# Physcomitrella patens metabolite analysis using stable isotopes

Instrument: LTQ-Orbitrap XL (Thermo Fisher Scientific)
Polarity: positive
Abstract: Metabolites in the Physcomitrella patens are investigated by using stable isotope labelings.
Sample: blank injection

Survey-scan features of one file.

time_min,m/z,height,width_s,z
22.88,187.958,3.8e3,52,-
22.92,464.374,6.8e3,124,-
22.92,343.207,6.3e3,98,-
22.92,127.100,6.2e3,124,-
22.92,237.150,3.8e3,18,-
22.92,451.260,3.7e3,155,-
22.92,451.292,3.6e3,10,-
22.96,195.149,1.1e4,10,-
23.00,934.291,2.9e3,170,-
23.05,360.228,9.6e3,10,-
23.05,802.440,7.7e3,108,-
23.05,577.944,4.0e3,18,-
23.05,110.008,3.7e3,70,-
23.05,578.048,3.3e3,49,-
23.13,194.175,5.1e3,10,-
23.13,320.170,3.8e3,239,-
23.13,452.304,3.3e3,124,-
23.26,263.175,2.9e3,178,-
23.31,244.238,5.3e3,95,-
23.31,577.980,3.8e3,46,-
23.31,316.188,3.1e3,144,-
23.31,321.210,3.0e3,82,-
23.35,262.201,3.8e3,332,-
23.35,280.212,3.4e3,154,-
23.35,182.150,2.9e3,80,-
23.35,304.892,2.8e3,41,-
23.39,322.259,2.9e3,83,-
23.44,244.154,4.3e3,180,-
23.44,272.222,3.4e3,46,-
23.44,577.920,3.2e3,26,-
23.48,198.380,5.4e3,124,-
23.48,260.149,4.3e3,77,-
23.48,338.254,3.1e3,116,-
23.48,328.321,3.0e3,201,-
23.52,235.153,1.3e4,139,-
23.52,307.194,9.3e3,75,-
23.52,242.139,4.4e3,137,-
23.52,434.420,4.1e3,260,-
23.52,209.117,3.0e3,36,-
23.61,306.228,1.0e4,85,1
23.61,182.190,5.8e3,18,-
23.61,656.226,3.1e3,160,-
23.61,775.421,2.9e3,134,-
23.65,187.960,3.4e3,44,-
23.65,303.289,3.0e3,23,-
23.73,466.283,5.8e3,162,-
23.73,577.878,3.4e3,18,-
23.78,235.202,4.5e3,13,-
23.78,245.222,3.5e3,15,-
23.86,186.981,3.1e3,123,-
23.91,258.170,9.3e3,170,-
23.91,786.253,3.7e3,67,-
23.91,451.292,3.0e3,46,-
23.91,231.123,2.8e3,90,-
23.95,276.181,1.1e4,572,-
23.95,127.112,3.5e3,31,-
23.95,578.000,3.0e3,33,-
23.95,201.976,2.8e3,75,-
23.99,577.955,3.1e3,80,-
23.99,369.209,2.8e3,152,-
24.03,239.205,2.9e3,15,-
24.08,187.959,3.3e3,49,-
24.12,248.149,3.6e3,278,-
24.12,152.017,3.4e3,77,-
24.16,334.295,5.9e3,240,-
24.16,578.115,3.8e3,21,-
24.21,110.522,6.2e3,80,-
24.29,294.228,9.8e3,26,-
24.29,340.269,7.0e3,34,-
24.29,137.096,3.4e3,41,-
24.29,276.144,3.1e3,134,-
24.29,186.930,2.9e3,65,-
24.33,294.155,4.2e3,18,-
24.33,152.017,3.4e3,13,-
24.38,295.212,3.0e3,26,-
24.38,366.212,2.9e3,193,-
24.46,202.144,4.3e3,10,-
24.51,322.222,6.7e3,200,-
24.51,289.165,3.9e3,235,-
24.55,152.017,4.0e3,23,-
24.55,321.210,3.1e3,131,-
24.64,290.233,5.4e3,15,-
24.64,378.358,4.8e3,402,-
24.64,578.139,3.3e3,18,-
24.72,577.985,3.6e3,18,-
24.72,1121.998,2.8e3,28,-
24.76,352.269,3.3e3,196,-
24.76,250.209,3.1e3,49,-
24.81,282.227,6.1e3,13,-
24.85,352.197,3.9e3,116,-
24.85,520.312,2.9e3,52,-
24.94,367.194,3.7e3,21,-
24.98,322.259,2.9e3,31,-
25.02,578.255,3.0e3,18,-
25.02,400.233,2.9e3,49,-
25.07,308.207,1.4e4,134,1
25.07,324.202,6.0e3,95,-
25.07,322.186,5.9e3,88,-
25.07,198.375,5.4e3,67,-
25.07,578.271,3.4e3,21,-
25.07,396.223,3.0e3,44,-
25.07,116.524,3.0e3,39,-
25.11,244.191,6.2e3,28,-
25.11,110.522,5.0e3,72,-
25.11,381.231,4.5e3,100,-
25.11,492.390,4.1e3,351,-
25.15,174.128,1.3e4,808,-
25.15,198.375,6.3e3,46,-
25.15,266.160,5.8e3,62,-
25.15,310.222,5.5e3,131,-
25.15,578.028,2.9e3,18,-
25.15,169.122,2.8e3,90,-
25.19,578.193,4.0e3,33,-
25.19,338.254,3.7e3,113,-
25.19,324.238,3.5e3,281,-
25.19,221.138,3.5e3,33,-
25.24,325.201,2.8e3,21,-
25.28,310.259,3.0e3,18,-
25.32,343.259,5.0e3,10,-
25.32,364.197,4.7e3,571,-
25.32,152.017,3.9e3,62,-
25.32,578.336,3.2e3,26,-
25.32,504.281,2.9e3,54,-
25.32,439.273,2.8e3,77,-
25.37,366.249,1.2e4,541,-
25.37,388.317,5.9e3,10,-
25.37,351.221,3.2e3,41,-
25.37,118.069,3.0e3,113,-
25.41,227.164,4.7e3,31,-
25.41,151.042,4.0e3,75,-
25.41,268.212,3.6e3,105,-
25.41,183.986,3.4e3,23,-
25.41,1121.998,3.2e3,28,-
25.41,398.238,2.9e3,44,-
25.45,484.312,3.1e3,54,-
25.45,283.225,2.9e3,139,-
25.49,109.101,8.7e3,13,-
25.49,364.269,5.8e3,100,-
25.49,228.159,3.3e3,36,-
25.54,109.022,4.5e3,69,-
25.54,340.197,3.4e3,36,-
25.54,338.217,3.1e3,62,-
25.58,256.154,3.8e3,67,-
25.58,156.966,3.3e3,23,-
25.58,287.233,3.1e3,36,-
25.58,367.252,2.9e3,39,-
25.62,128.107,5.6e3,21,-
25.62,300.253,3.1e3,271,-
25.67,460.254,2.9e3,31,-
25.71,304.248,3.0e3,26,-
25.79,392.374,4.5e3,31,-
25.79,302.160,3.0e3,97,-
25.84,224.989,3.2e3,62,-
25.84,786.253,3.1e3,56,-
25.84,299.149,2.8e3,54,-
25.92,183.988,5.0e3,23,-
25.92,255.123,4.2e3,231,-
25.92,187.959,3.9e3,21,-
25.92,101.071,3.3e3,20,-
25.92,427.273,3.1e3,51,-
25.92,437.313,3.0e3,49,-
25.96,112.018,9.4e3,116,-
25.96,198.375,5.6e3,51,-
25.96,232.170,5.4e3,140,-
25.96,334.259,5.4e3,112,-
25.96,464.268,4.3e3,185,-
25.96,225.112,4.0e3,77,-
25.96,860.272,3.8e3,260,1
25.96,317.215,3.5e3,26,-
25.96,472.690,3.0e3,129,-
25.96,322.259,2.8e3,33,-
25.96,479.304,2.8e3,18,-
26.01,119.014,1.1e4,334,-
26.01,201.112,5.1e3,718,-
26.01,211.144,4.7e3,13,-
26.01,578.352,3.8e3,28,-
26.01,109.022,3.8e3,18,-
26.01,656.226,3.5e3,69,-
26.01,396.223,3.3e3,117,-
26.01,290.233,3.3e3,38,-
26.05,407.247,3.8e3,105,-
26.05,225.043,3.4e3,23,-
26.05,430.280,3.0e3,33,-
26.05,342.191,2.8e3,46,-
26.09,187.115,3.2e3,10,-
26.09,167.107,2.9e3,221,-
26.13,110.522,6.6e3,23,-
26.13,198.377,5.5e3,20,-
26.13,192.976,2.9e3,38,-
26.18,237.148,4.1e3,74,-
26.18,179.107,3.5e3,110,-
26.18,190.995,3.5e3,31,-
26.18,273.133,3.3e3,309,-
26.18,411.278,3.0e3,79,-
26.22,308.243,4.1e3,41,-
26.26,382.244,7.9e3,143,-
26.26,437.258,3.4e3,77,-
26.26,456.281,3.2e3,43,-
26.31,578.156,3.9e3,36,-
26.31,578.021,2.8e3,20,-
